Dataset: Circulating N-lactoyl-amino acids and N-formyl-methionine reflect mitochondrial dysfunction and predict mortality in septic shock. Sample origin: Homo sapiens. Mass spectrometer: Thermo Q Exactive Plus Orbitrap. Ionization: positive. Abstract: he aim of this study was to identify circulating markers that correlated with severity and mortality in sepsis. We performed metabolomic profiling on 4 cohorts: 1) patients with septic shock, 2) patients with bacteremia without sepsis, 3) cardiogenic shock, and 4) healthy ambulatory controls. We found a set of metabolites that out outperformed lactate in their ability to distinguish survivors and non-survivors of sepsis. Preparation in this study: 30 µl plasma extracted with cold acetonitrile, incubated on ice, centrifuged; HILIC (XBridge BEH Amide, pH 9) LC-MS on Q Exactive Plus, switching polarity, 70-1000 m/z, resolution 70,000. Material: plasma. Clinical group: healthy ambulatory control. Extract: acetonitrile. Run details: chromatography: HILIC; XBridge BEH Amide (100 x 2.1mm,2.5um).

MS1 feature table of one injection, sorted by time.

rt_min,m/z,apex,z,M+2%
6.58,86.096,6.4e4,-,-
6.58,112.051,5.7e4,-,-
6.58,76.039,5.2e4,-,-
6.58,598.929,4.4e4,-,-
6.58,568.732,4.1e4,-,-
6.60,178.059,9.4e5,-,-
6.60,122.081,8.5e5,1,-
6.60,75.055,3.7e5,-,-
6.60,442.207,3.2e5,-,-
6.60,169.058,2.8e5,-,-
6.60,157.074,2.0e5,-,-
6.60,100.112,1.9e5,-,-
6.60,346.844,1.2e5,-,-
6.60,448.783,9.2e4,-,-
6.60,99.067,7.2e4,-,-
6.60,302.135,6.5e4,-,-
6.60,172.097,6.2e4,-,-
6.60,133.097,5.6e4,-,-
6.60,128.107,4.0e4,-,-
6.62,180.088,6.1e5,-,-
6.62,234.918,2.4e5,-,-
6.64,131.081,4.9e5,-,-
6.64,129.066,4.7e5,-,-
6.64,317.056,3.1e5,-,-
6.64,118.123,2.7e5,-,-
6.64,162.076,1.6e5,-,-
6.66,143.082,1.0e6,-,-
6.66,75.947,6.9e5,-,-
6.66,607.156,3.8e5,-,-
6.66,101.071,3.0e5,-,-
6.66,145.097,2.8e5,-,-
6.66,127.050,1.8e5,-,-
6.66,72.081,1.3e5,-,-
6.68,349.017,5.9e5,-,-
6.68,203.103,1.9e5,-,-
6.70,645.118,1.1e6,1,-
6.70,371.075,1.1e6,-,-
6.70,146.044,5.2e5,-,-
6.70,73.399,4.6e5,-,-
6.70,937.208,2.8e5,-,-
6.70,73.524,2.8e5,-,-
6.70,676.048,2.5e5,-,-
6.70,101.047,2.4e5,-,-
6.70,70.065,2.0e5,-,-
6.70,85.076,1.8e5,-,-
6.72,166.026,1.2e6,-,-
6.72,331.547,1.1e6,-,-
6.72,73.273,1.0e6,-,-
6.72,73.452,1.0e6,-,-
6.72,175.031,9.7e5,-,-
6.72,287.055,8.9e5,-,-
6.72,295.853,8.3e5,-,-
6.72,290.382,8.1e5,-,-
6.72,349.054,7.1e5,-,-
6.72,991.120,6.8e5,-,-
6.72,627.127,6.2e5,-,-
6.72,77.800,5.0e5,-,-
6.72,328.082,4.9e5,-,-
6.72,292.761,4.2e5,-,-
6.72,339.035,3.8e5,-,-
6.72,82.759,3.4e5,-,-
6.72,74.060,3.3e5,-,-
6.72,187.041,3.3e5,-,-
6.72,140.002,2.3e5,-,-
6.72,125.986,1.8e5,-,-
6.72,77.799,1.7e5,-,-
6.72,86.059,1.4e5,-,-
6.74,86.060,7.2e5,-,-
6.74,293.027,4.1e5,-,-
6.74,507.055,3.7e5,-,-
6.74,293.174,3.5e5,-,-
6.74,102.052,3.4e5,-,-
6.74,683.064,3.2e5,-,-
6.74,176.055,2.3e5,-,-
6.76,83.060,3.9e5,-,-
6.76,429.012,2.8e5,-,-
6.78,315.105,5.4e5,-,-
6.78,78.768,3.0e5,-,-
6.78,75.947,3.0e5,-,-
6.78,350.119,3.0e5,-,-
6.78,369.001,2.4e5,-,-
6.78,205.082,1.8e5,-,-
6.80,315.055,5.4e5,-,-
6.80,314.891,2.7e5,-,-
6.80,315.265,2.3e5,-,-
6.80,337.124,2.2e5,-,-
6.80,229.118,2.0e5,-,-
6.80,419.177,1.9e5,-,-
6.80,276.119,1.5e5,-,-
6.80,124.037,1.5e5,-,-
6.80,318.149,1.4e5,-,-
6.80,298.053,1.3e5,-,-
6.80,351.159,1.1e5,-,-
6.80,938.209,1.0e5,-,-
6.80,192.050,8.0e4,-,-
6.82,293.041,3.0e5,-,-
6.82,315.110,2.5e5,-,-
6.82,315.016,1.9e5,-,-
6.82,351.013,1.6e5,-,-
6.82,317.065,8.6e4,-,-
6.82,130.159,7.0e4,-,-
6.84,315.095,8.3e5,-,-
6.84,393.057,3.3e5,-,-
6.84,975.154,1.5e5,-,-
6.84,315.121,1.4e5,-,-
6.84,315.139,1.3e5,-,-
6.84,523.072,1.0e5,-,-
6.84,106.050,8.1e4,-,-
6.84,279.159,8.1e4,-,-
6.86,317.056,3.7e5,-,-
6.86,629.153,3.1e5,-,-
6.86,120.066,2.5e5,-,-
6.86,346.020,2.4e5,-,-
6.86,162.113,2.2e5,-,-
6.86,85.040,1.5e5,-,-
6.86,408.179,1.3e5,-,-
6.86,403.084,1.2e5,-,-
6.86,302.020,1.1e5,-,-
6.86,277.104,6.5e4,-,-
6.86,420.161,5.5e4,-,-
6.86,79.019,4.2e4,-,-
6.86,213.160,3.9e4,-,-
6.88,282.058,1.1e6,1,8
6.88,451.167,6.1e5,-,-
6.88,88.076,4.2e5,-,-
6.88,118.123,2.9e5,-,-
6.88,315.270,1.9e5,-,-
6.88,323.181,1.5e5,-,-
6.88,329.201,1.5e5,-,-
6.88,127.050,1.4e5,-,-
6.88,406.146,1.2e5,-,-
6.88,188.092,1.1e5,-,-
6.88,959.190,1.1e5,-,-
6.88,76.076,1.0e5,-,-
6.88,338.065,9.1e4,-,-
6.88,315.148,8.6e4,-,-
6.88,175.071,7.9e4,-,-
6.88,266.106,7.6e4,-,-
6.88,226.107,6.4e4,-,-
6.88,997.138,6.3e4,-,-
6.88,346.131,5.2e4,-,-
6.88,145.061,5.2e4,-,-
6.88,161.038,4.3e4,-,-
6.88,120.081,3.9e4,-,-
6.90,473.149,5.6e5,1,-
6.90,205.118,4.0e5,-,-
6.90,75.055,3.8e5,-,-
6.90,124.087,2.7e5,-,-
6.90,188.176,1.4e5,-,-
6.90,133.061,8.5e4,-,-
6.90,98.071,8.2e4,-,-
6.92,122.081,6.8e5,-,-
6.92,451.203,4.6e5,-,-
6.92,128.954,2.7e5,-,-
6.92,114.066,2.5e5,-,-
6.92,250.111,9.5e4,-,-
6.92,387.151,8.6e4,-,-
6.92,630.155,8.1e4,-,-
6.92,263.088,6.7e4,-,-
6.92,364.142,6.3e4,-,-
6.92,175.108,5.6e4,-,-
6.92,457.010,4.8e4,-,-
6.92,318.060,4.7e4,-,-
6.92,682.063,4.5e4,-,-
6.92,290.106,4.0e4,-,-
6.94,342.189,1.9e5,-,-
6.94,81.045,8.4e4,-,-
6.94,522.203,4.5e4,-,-
6.95,667.100,1.9e5,-,-
6.95,215.016,1.5e5,-,-
6.95,256.300,1.0e5,-,-
6.95,316.103,8.7e4,-,-
6.95,689.082,7.2e4,-,-
6.95,172.153,5.0e4,-,-
6.95,990.121,4.1e4,-,-
6.95,727.031,3.9e4,-,-
6.97,295.150,1.1e6,1,-
6.97,337.062,8.2e5,-,-
6.97,301.170,7.5e5,1,-
6.97,347.017,3.4e5,-,-
6.97,375.009,3.0e5,-,-
6.97,337.142,2.7e5,1,-
6.97,359.044,2.3e5,-,-
6.97,159.113,9.6e4,-,-
6.97,660.081,8.9e4,-,-
6.97,239.139,7.2e4,-,-
6.97,129.102,7.2e4,-,-
6.97,194.103,5.9e4,-,-
6.97,711.063,4.9e4,-,-
6.97,300.167,4.6e4,-,-
6.97,315.007,4.1e4,-,-
6.99,396.990,1.1e5,-,-
6.99,651.134,9.0e4,-,-
6.99,315.001,8.2e4,-,-
6.99,698.029,6.7e4,1,-
6.99,223.045,4.9e4,-,-
7.01,80.050,3.0e5,-,-
7.01,104.071,2.7e5,-,-
7.01,344.014,1.6e5,-,-
7.01,332.193,1.3e5,-,-
7.01,353.036,1.0e5,-,-
7.01,318.155,8.8e4,-,-
7.01,312.050,8.7e4,-,-
7.01,451.005,7.3e4,-,-
7.01,390.982,5.7e4,-,-
7.03,162.076,1.4e5,-,-
7.03,157.061,1.3e5,-,-
7.03,429.023,1.3e5,-,-
7.03,571.069,1.1e5,-,-
7.03,255.047,7.8e4,-,-
7.03,172.097,7.7e4,-,-
7.03,211.069,7.0e4,-,-
7.03,705.047,6.3e4,-,-
7.03,154.061,5.9e4,-,-
7.03,255.134,5.9e4,-,-
7.03,668.102,4.7e4,-,-
7.05,88.076,4.7e5,-,-
7.05,291.155,2.7e5,-,-
7.05,297.175,1.7e5,-,-
7.05,219.134,1.2e5,-,-
7.05,192.106,1.2e5,-,-
7.05,314.182,9.2e4,-,-
7.05,120.011,9.1e4,-,-
7.05,109.060,8.7e4,-,-
7.05,593.050,6.9e4,-,-
7.05,171.077,6.5e4,-,-
7.05,84.081,5.7e4,-,-
7.05,239.106,5.0e4,-,-
7.05,291.131,4.9e4,-,-
7.07,90.055,1.1e5,-,-
7.07,242.030,4.2e4,-,-
7.09,84.045,4.5e5,-,-
7.09,176.103,3.8e5,1,-
7.09,80.050,3.1e5,-,-
7.09,367.991,2.7e5,-,-
7.09,124.087,2.5e5,-,-
7.09,257.074,1.8e5,-,-
7.09,148.061,1.0e5,-,-
7.09,119.090,9.9e4,-,-
7.09,193.010,5.6e4,-,-
7.09,577.086,5.2e4,-,-
7.09,386.124,5.0e4,-,-
7.09,204.098,4.7e4,-,-
7.09,204.123,4.1e4,-,-
7.09,271.090,4.1e4,-,-
7.11,263.013,9.5e5,1,9
7.11,114.092,5.1e5,-,-
7.11,104.071,3.4e5,-,-
7.11,114.066,2.8e5,-,-
7.11,284.995,2.4e5,-,-
7.11,359.125,1.6e5,-,-
7.11,389.973,1.4e5,-,-
7.11,132.077,1.0e5,-,-
7.11,198.037,9.0e4,-,-
7.11,381.026,8.6e4,-,-
7.11,472.985,6.2e4,-,-
7.11,158.081,5.1e4,-,-
7.11,300.969,4.8e4,-,-
7.11,501.199,4.7e4,-,-
7.11,288.088,4.7e4,-,-
7.11,177.999,4.0e4,-,-
7.14,278.987,5.7e5,1,-
7.14,330.098,4.3e4,-,-
7.16,128.954,7.4e5,-,-
7.16,233.150,5.2e5,1,-
7.16,144.102,6.4e4,-,-
7.18,225.124,1.1e5,-,-
7.20,157.080,5.1e5,-,-
7.20,129.066,2.5e5,-,-
7.20,204.134,2.3e5,-,-
7.20,196.010,1.2e5,-,-
7.20,306.977,9.0e4,-,-
7.20,281.049,7.4e4,-,-
7.20,157.074,7.0e4,-,-
7.20,227.064,6.8e4,-,-
7.20,280.984,6.1e4,-,-
7.20,156.084,4.8e4,-,-
7.20,405.947,3.9e4,-,-
7.22,110.071,1.1e6,1,-
7.22,302.135,4.2e5,1,-
7.22,226.116,8.3e4,-,-
7.22,242.090,6.1e4,-,-
7.22,156.072,4.7e4,-,-
7.24,198.085,7.4e4,-,-
7.24,314.112,3.9e4,-,-
7.26,298.138,7.5e4,-,-
7.26,214.059,6.1e4,-,-
7.26,370.074,5.6e4,-,-
7.26,156.070,4.6e4,-,-
7.28,184.074,9.3e5,1,-
7.28,169.058,1.7e5,-,-
7.28,199.069,5.7e4,-,-
7.28,155.043,4.6e4,-,-
7.30,168.946,1.1e5,-,-
7.30,178.059,1.1e5,-,-
7.30,430.162,1.0e5,-,-
7.30,185.033,7.7e4,-,-
7.30,206.056,7.7e4,-,-
7.30,262.051,5.5e4,-,-
7.30,290.171,4.9e4,-,-
7.30,232.141,4.1e4,-,-
7.33,164.921,7.4e4,-,-
7.33,446.136,5.0e4,-,-
7.37,375.099,8.2e4,-,-
7.37,259.140,4.7e4,-,-
7.39,279.155,1.4e5,-,-
7.39,290.146,9.3e4,-,-
7.39,457.022,6.8e4,-,-
7.39,289.072,5.2e4,-,-
7.39,288.167,4.9e4,-,-
7.39,261.077,4.1e4,-,-
7.39,218.125,3.9e4,-,-
7.41,184.108,1.3e5,-,-
7.41,272.172,6.5e4,-,-
7.45,276.156,3.5e5,1,-
7.48,128.954,1.2e6,-,-
7.48,118.123,3.0e5,-,-
7.48,236.998,1.9e5,-,-
7.48,262.140,8.8e4,-,-
7.48,234.918,7.8e4,-,-
7.48,142.939,6.6e4,-,-
7.48,258.980,6.0e4,-,-
7.48,252.972,4.3e4,-,-
7.54,186.912,1.6e5,-,-
7.54,188.116,9.1e4,-,-
7.54,172.108,7.1e4,-,-
7.54,71.060,4.4e4,-,-
7.56,144.928,3.8e5,-,-
7.56,204.148,2.6e5,-,-
7.56,158.129,8.8e4,-,-
7.56,375.224,6.9e4,-,-
7.56,244.166,4.5e4,-,-
7.56,250.892,4.3e4,-,-
7.58,74.097,3.4e5,-,-
7.58,399.145,3.0e5,1,-
7.58,132.077,5.3e4,-,-
7.58,70.065,5.2e4,-,-
7.65,78.956,5.2e4,-,-
7.69,184.920,5.7e4,-,-
7.69,157.170,4.8e4,-,-
7.71,226.905,5.7e4,-,-
7.78,263.056,5.3e4,-,-
7.78,160.902,5.1e4,-,-
7.80,188.140,1.4e5,-,-
7.80,361.020,5.6e4,-,-
7.80,279.686,4.3e4,2,-
7.82,239.002,9.1e4,-,-
7.82,242.908,7.1e4,-,-
7.82,284.889,6.8e4,-,-
7.82,278.881,4.8e4,-,-
7.82,340.884,4.4e4,-,-
7.84,180.904,1.8e5,-,-
7.84,228.146,4.4e4,-,-
7.88,214.032,1.0e5,-,-
7.88,119.082,4.4e4,-,-
7.91,75.055,5.1e5,-,-
7.91,220.926,1.9e5,-,-
7.91,262.907,1.8e5,-,-
7.91,221.150,1.4e5,-,-
7.91,300.892,6.3e4,-,-
7.91,289.151,5.8e4,-,-
7.91,202.886,5.5e4,-,-
7.91,293.171,4.6e4,-,-
7.91,236.900,4.5e4,-,-
7.93,142.948,8.7e5,-,-
7.93,164.930,5.6e5,-,-
7.93,100.112,2.1e5,-,-
7.93,204.134,8.7e4,-,-
7.93,132.077,4.4e4,-,-
7.93,487.951,4.4e4,-,-
7.95,158.922,1.1e5,-,-
7.95,144.113,1.1e5,-,-
7.95,190.132,9.9e4,-,-
7.95,465.968,5.0e4,-,-
7.97,174.124,9.9e4,-,-
7.99,437.016,3.9e4,-,-
8.01,158.093,6.4e5,-,-
8.01,117.074,2.7e5,-,-
8.01,144.113,7.7e4,-,-
8.01,132.077,5.3e4,-,-
8.01,217.054,5.0e4,-,-
8.03,70.065,5.6e5,1,-
8.03,112.087,2.5e5,-,-
8.03,175.090,9.7e4,-,-
8.03,175.138,8.2e4,-,-
8.03,520.121,7.7e4,-,-
8.03,542.103,6.4e4,-,-
8.03,241.065,6.2e4,-,-
8.05,219.083,6.0e5,1,-
8.05,145.108,2.2e5,-,-
8.05,295.078,1.7e5,-,-
8.05,84.081,1.1e5,-,-
8.05,393.194,8.6e4,-,-
8.05,146.093,8.4e4,-,-
8.05,129.114,7.7e4,-,-
8.05,275.038,7.5e4,-,-
8.05,491.170,6.4e4,-,-
8.05,148.108,5.7e4,-,-
8.05,333.034,5.0e4,-,-
8.05,415.177,4.4e4,-,-
